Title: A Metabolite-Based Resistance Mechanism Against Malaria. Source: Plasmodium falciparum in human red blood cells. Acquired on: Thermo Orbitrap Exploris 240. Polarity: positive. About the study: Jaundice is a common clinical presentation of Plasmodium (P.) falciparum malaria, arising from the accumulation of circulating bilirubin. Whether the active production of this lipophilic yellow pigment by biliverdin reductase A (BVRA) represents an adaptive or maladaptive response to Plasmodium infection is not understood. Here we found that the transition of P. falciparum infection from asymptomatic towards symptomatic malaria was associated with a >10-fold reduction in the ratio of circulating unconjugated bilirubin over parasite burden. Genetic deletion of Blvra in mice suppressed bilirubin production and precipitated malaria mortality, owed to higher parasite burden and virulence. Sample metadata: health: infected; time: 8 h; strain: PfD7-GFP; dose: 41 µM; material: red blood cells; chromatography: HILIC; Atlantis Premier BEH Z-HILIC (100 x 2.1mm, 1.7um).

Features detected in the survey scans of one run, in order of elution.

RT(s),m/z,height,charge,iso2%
1002,861.6616,1.6e5,-,-
1002,898.5264,1.5e5,-,-
1002,82.5369,1.5e5,-,-
1002,839.9398,1.5e5,-,-
1002,804.1553,1.4e5,-,-
1002,804.3675,1.4e5,-,-
1002,846.9960,1.4e5,-,-
1002,157.0275,1.2e5,-,-
1002,802.2069,1.2e5,-,-
1002,849.0520,1.2e5,-,-
1002,894.8796,1.1e5,-,-
1003,891.9389,5.3e5,-,-
1003,241.9993,5.2e5,-,-
1003,798.4207,5.1e5,-,-
1003,800.5256,4.6e5,-,-
1003,337.9690,3.5e5,1,43
1003,760.4499,3.2e5,-,-
1003,800.6819,2.9e5,-,-
1003,800.4722,2.9e5,-,-
1003,192.0615,2.7e5,-,-
1003,758.3004,2.6e5,-,-
1003,893.6441,2.5e5,-,-
1003,758.6007,2.3e5,-,-
1003,723.4306,2.3e5,-,-
1003,801.7337,2.1e5,-,-
1003,889.5263,2.0e5,-,-
1003,843.0557,2.0e5,-,-
1003,893.5857,2.0e5,-,-
1003,423.9544,1.9e5,-,-
1003,309.9740,1.9e5,-,-
1003,804.3144,1.8e5,-,-
1003,843.1093,1.8e5,-,-
1003,888.0564,1.8e5,-,-
1003,848.6627,1.7e5,-,-
1003,894.8199,1.7e5,-,-
1003,760.8004,1.6e5,-,-
1003,378.9955,1.6e5,-,-
1003,804.2615,1.6e5,-,-
1003,797.6833,1.6e5,-,-
1003,807.8879,1.5e5,-,-
